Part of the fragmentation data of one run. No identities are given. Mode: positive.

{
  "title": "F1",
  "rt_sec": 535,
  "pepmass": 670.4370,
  "mz": [81.030,99.081,108.086,117.053,117.090,157.104,157.121,175.133,186.103,311.295,331.165,331.205,389.215,447.255,505.291,505.333,506.297,563.352,622.382,641.432,641.933,670.435],
  "abundance": [2,3,2,3,6,3,3,7,3,2,2,2,5,4,5,4,3,4,2,6,3,100]
}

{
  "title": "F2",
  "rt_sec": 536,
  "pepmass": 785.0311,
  "mz": [99.080,103.039,115.075,117.090,157.100,157.122,175.131,184.071,233.171,309.276,739.438],
  "abundance": [57,39,51,100,32,62,93,55,52,26,37]
}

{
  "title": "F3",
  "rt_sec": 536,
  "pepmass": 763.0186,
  "mz": [108.086,115.074,117.090,137.108,157.122,175.133,215.132,233.174,302.708,389.255,521.317,759.483],
  "abundance": [44,24,100,27,37,62,23,41,24,29,29,38]
}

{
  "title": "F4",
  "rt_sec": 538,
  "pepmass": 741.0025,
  "mz": [87.046,99.080,103.039,115.074,117.090,157.103,157.121,175.132,186.125,215.142,233.172,291.214,309.275,313.196,361.217,389.240,447.298,505.295,505.331,535.303,593.349,737.489],
  "abundance": [29,52,26,28,100,37,26,77,33,30,66,27,26,28,30,25,44,24,41,30,28,37]
}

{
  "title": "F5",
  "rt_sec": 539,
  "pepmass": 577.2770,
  "mz": [504.244,518.267,574.405,575.411,577.277],
  "abundance": [2,2,2,1,100]
}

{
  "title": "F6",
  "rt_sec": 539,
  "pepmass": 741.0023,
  "mz": [87.044,99.080,103.037,108.086,115.076,117.091,131.067,147.062,157.119,175.132,233.173,309.277,361.183,389.249,419.217,447.293,477.269,593.351,651.393,692.961,709.422,737.488],
  "abundance": [40,36,31,31,32,100,21,26,39,59,53,27,31,32,35,26,26,33,38,27,37,20]
}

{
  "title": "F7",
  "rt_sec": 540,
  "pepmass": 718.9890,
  "mz": [87.043,99.080,103.037,108.085,115.076,117.091,157.101,157.121,161.079,175.134,186.122,197.116,233.171,313.199,331.204,375.195,389.245,433.241,447.291,505.339,549.317,665.410],
  "abundance": [22,32,62,31,38,100,36,54,27,87,37,23,47,28,43,50,42,32,32,42,36,28]
}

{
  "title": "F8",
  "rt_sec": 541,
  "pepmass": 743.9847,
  "mz": [99.080,117.091,157.103,175.133,233.174,361.180,389.252,419.219,447.290,477.268,505.324,535.304,593.341,651.376,709.427,743.983],
  "abundance": [7,16,6,13,9,6,6,6,10,5,4,5,5,4,5,100]
}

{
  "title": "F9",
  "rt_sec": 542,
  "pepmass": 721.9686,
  "mz": [81.027,87.042,99.080,103.038,108.083,117.090,157.098,157.122,175.132,233.175,291.213,331.208,339.322,389.250,447.252,447.291,491.284,563.371,607.368,670.446,670.947,721.969],
  "abundance": [4,4,9,4,4,15,5,8,11,6,6,4,5,7,6,6,4,4,9,4,8,100]
}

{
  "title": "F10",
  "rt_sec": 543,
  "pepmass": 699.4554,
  "mz": [87.043,99.078,108.088,115.074,117.054,117.091,157.122,175.132,184.885,186.122,309.278,389.209,389.251,447.252,447.287,505.306,563.338,563.368,621.375,670.959,679.423,699.456],
  "abundance": [7,5,5,4,7,9,5,10,3,7,4,6,14,11,6,5,4,5,4,6,5,100]
}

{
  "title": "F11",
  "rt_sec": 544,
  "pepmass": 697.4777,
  "mz": [81.029,99.081,115.071,117.053,117.090,133.085,157.122,175.132,186.122,233.175,291.213,309.275,311.295,313.196,331.170,389.247,429.274,447.267,505.331,563.365,621.371,679.446],
  "abundance": [28,28,69,26,100,24,67,93,34,50,25,24,37,27,25,28,23,24,30,22,50,23]
}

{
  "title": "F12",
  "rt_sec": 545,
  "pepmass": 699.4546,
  "mz": [87.044,108.086,117.052,117.091,157.106,175.133,186.103,186.122,233.173,313.197,389.217,389.250,447.249,447.292,505.332,507.307,563.350,621.381,622.381,679.413,680.414,699.457],
  "abundance": [2,3,3,9,6,6,3,4,3,3,4,6,6,6,5,2,5,4,2,3,3,100]
}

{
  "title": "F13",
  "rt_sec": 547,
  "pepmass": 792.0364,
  "mz": [87.043,99.080,103.037,108.086,115.076,117.090,133.082,137.106,157.121,158.126,175.132,177.119,186.123,233.173,249.137,291.217,389.244,449.271,579.368,753.463,788.029,788.511],
  "abundance": [35,24,38,49,35,100,38,35,65,26,65,28,26,24,27,35,28,28,27,46,22,37]
}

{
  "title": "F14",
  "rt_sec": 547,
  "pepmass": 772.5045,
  "mz": [87.043,99.079,103.039,115.076,117.089,147.063,157.123,166.127,175.134,193.115,233.175,361.176,419.219,447.283,477.267,593.345,651.394,679.458,709.438,767.473,769.847,772.501],
  "abundance": [5,11,5,5,8,4,6,5,14,7,9,5,7,5,4,7,7,5,5,7,7,100]
}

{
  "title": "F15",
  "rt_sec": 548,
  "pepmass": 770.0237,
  "mz": [87.042,99.080,103.038,108.084,115.075,117.089,157.120,175.131,186.120,233.171,389.217,389.247,419.232,447.294,477.271,535.304,563.369,593.344,709.427,766.501,767.003,767.478],
  "abundance": [33,26,28,25,37,69,44,100,21,46,22,28,17,34,18,22,20,23,25,17,20,23]
}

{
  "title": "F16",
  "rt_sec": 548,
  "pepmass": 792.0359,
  "mz": [99.081,103.037,108.086,115.074,117.090,133.087,157.122,166.127,175.134,184.070,215.157,233.170,361.180,447.284,505.330,521.291,579.336,632.420,637.374,679.419,695.413,788.515],
  "abundance": [22,33,17,32,100,17,34,20,65,16,20,29,16,24,18,19,19,20,23,18,32,25]
}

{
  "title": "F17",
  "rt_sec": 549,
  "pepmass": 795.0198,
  "mz": [99.080,115.075,117.089,133.084,157.122,163.095,175.131,186.123,233.172,244.149,331.207,389.249,409.267,447.297,463.265,521.290,563.370,637.390,651.387,750.491,753.508,795.018],
  "abundance": [5,11,25,5,9,5,13,6,8,4,5,5,5,5,5,5,7,5,4,5,4,100]
}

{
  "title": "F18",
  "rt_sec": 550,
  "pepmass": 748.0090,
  "mz": [87.042,99.078,103.038,108.082,115.076,117.090,137.105,157.121,161.080,175.133,184.072,186.124,233.170,375.195,389.250,447.286,491.281,505.323,549.318,607.357,723.446,724.448],
  "abundance": [37,48,27,26,34,79,24,24,37,100,33,48,44,23,46,26,21,31,22,23,21,27]
}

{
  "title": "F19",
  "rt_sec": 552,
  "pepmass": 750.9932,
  "mz": [99.080,115.074,117.091,157.123,175.131,186.124,215.149,233.176,389.240,433.237,447.284,491.281,505.331,549.320,563.355,607.369,665.394,721.481,747.475,747.809,748.153,750.991],
  "abundance": [5,5,15,7,9,4,5,4,5,5,6,7,4,5,5,6,4,4,4,5,5,100]
}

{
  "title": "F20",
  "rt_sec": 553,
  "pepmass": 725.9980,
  "mz": [99.080,115.075,117.056,117.090,133.087,157.105,157.123,175.133,186.124,233.172,311.292,331.202,339.322,389.251,447.257,447.288,677.440,677.949,678.452,679.423,722.463,723.454],
  "abundance": [35,31,28,100,38,29,33,72,22,36,37,21,36,29,30,30,23,39,27,40,31,21]
}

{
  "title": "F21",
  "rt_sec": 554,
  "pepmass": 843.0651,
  "mz": [87.043,89.059,99.081,101.095,108.086,115.075,117.090,157.103,157.124,159.138,175.132,215.145,233.179,549.324,768.500,798.508,803.026,839.563],
  "abundance": [60,34,93,32,33,61,100,28,54,27,60,65,63,28,27,28,30,58]
}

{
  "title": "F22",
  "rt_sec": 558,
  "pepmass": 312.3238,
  "mz": [88.075,312.325],
  "abundance": [15,100]
}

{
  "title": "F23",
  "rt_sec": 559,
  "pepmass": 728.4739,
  "mz": [87.042,99.078,115.075,117.053,117.090,157.118,175.132,189.114,233.136,233.174,311.293,389.209,389.247,447.251,448.304,505.288,505.332,535.345,621.383,674.427,679.406,728.475],
  "abundance": [5,4,5,4,14,11,13,4,4,5,6,8,6,5,4,4,6,4,8,4,6,100]
}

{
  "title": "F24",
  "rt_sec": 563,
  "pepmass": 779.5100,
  "mz": [87.043,89.058,99.081,108.085,117.090,133.082,157.103,157.120,175.131,233.176,291.214,375.195,389.246,410.260,433.243,447.283,491.280,549.319,563.338,621.403,723.440,779.512],
  "abundance": [5,4,9,6,21,4,4,10,17,8,6,4,6,4,4,7,4,7,4,5,5,100]
}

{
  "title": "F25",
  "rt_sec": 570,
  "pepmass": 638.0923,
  "mz": [87.043,89.059,99.078,103.038,108.084,115.078,117.090,133.085,175.131,233.169,291.213,361.220,363.197,389.252,405.238,433.239,449.264,477.263,634.738,635.065,635.141,636.148],
  "abundance": [51,39,30,40,36,24,100,50,35,32,22,32,24,21,22,27,25,25,27,33,94,58]
}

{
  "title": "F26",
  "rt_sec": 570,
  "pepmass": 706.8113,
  "mz": [89.060,99.080,108.086,115.074,117.089,133.084,157.121,175.131,184.070,233.174,380.243,389.247,447.299,467.311,505.328,554.365,563.372,621.410,665.439,670.451,679.453,706.819],
  "abundance": [17,33,20,29,83,33,34,56,24,26,22,29,23,22,34,17,38,44,17,20,29,100]
}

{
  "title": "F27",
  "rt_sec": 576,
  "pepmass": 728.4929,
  "mz": [87.043,99.080,115.075,117.090,157.105,157.120,175.133,177.113,186.121,215.145,233.172,331.208,389.247,447.286,487.320,505.332,563.368,564.372,621.417,679.449,725.452,728.491],
  "abundance": [3,6,4,14,5,4,12,4,5,3,6,5,8,8,2,12,5,3,4,4,4,100]
}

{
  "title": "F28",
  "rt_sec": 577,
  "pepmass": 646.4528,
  "mz": [81.032,87.043,99.079,115.074,117.090,133.085,157.120,175.131,177.111,233.173,349.189,371.240,389.250,418.251,493.289,505.326,563.374,609.375,623.401,644.079,644.415,644.745],
  "abundance": [21,50,32,41,100,70,29,36,23,30,20,22,31,23,21,24,24,23,20,37,30,29]
}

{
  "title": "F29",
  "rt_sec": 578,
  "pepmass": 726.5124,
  "mz": [87.043,89.059,99.080,115.075,117.090,133.085,157.103,157.122,175.132,177.111,186.121,233.172,331.211,389.244,390.253,447.288,505.326,563.367,609.376,621.413,679.459,723.132],
  "abundance": [25,18,32,26,100,28,19,28,61,23,19,31,19,38,16,46,42,30,14,26,32,14]
}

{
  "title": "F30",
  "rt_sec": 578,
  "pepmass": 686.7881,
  "mz": [81.030,87.041,99.081,103.037,108.086,115.075,117.090,133.085,157.121,175.130,233.174,331.169,381.234,393.198,403.239,432.276,433.248,435.219,535.337,664.099,683.418,683.749],
  "abundance": [32,37,38,43,96,86,100,62,37,74,27,23,30,27,22,24,26,22,26,30,30,31]
}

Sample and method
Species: Rattus norvegicus
Mass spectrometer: impact
Material: cecal content
Method: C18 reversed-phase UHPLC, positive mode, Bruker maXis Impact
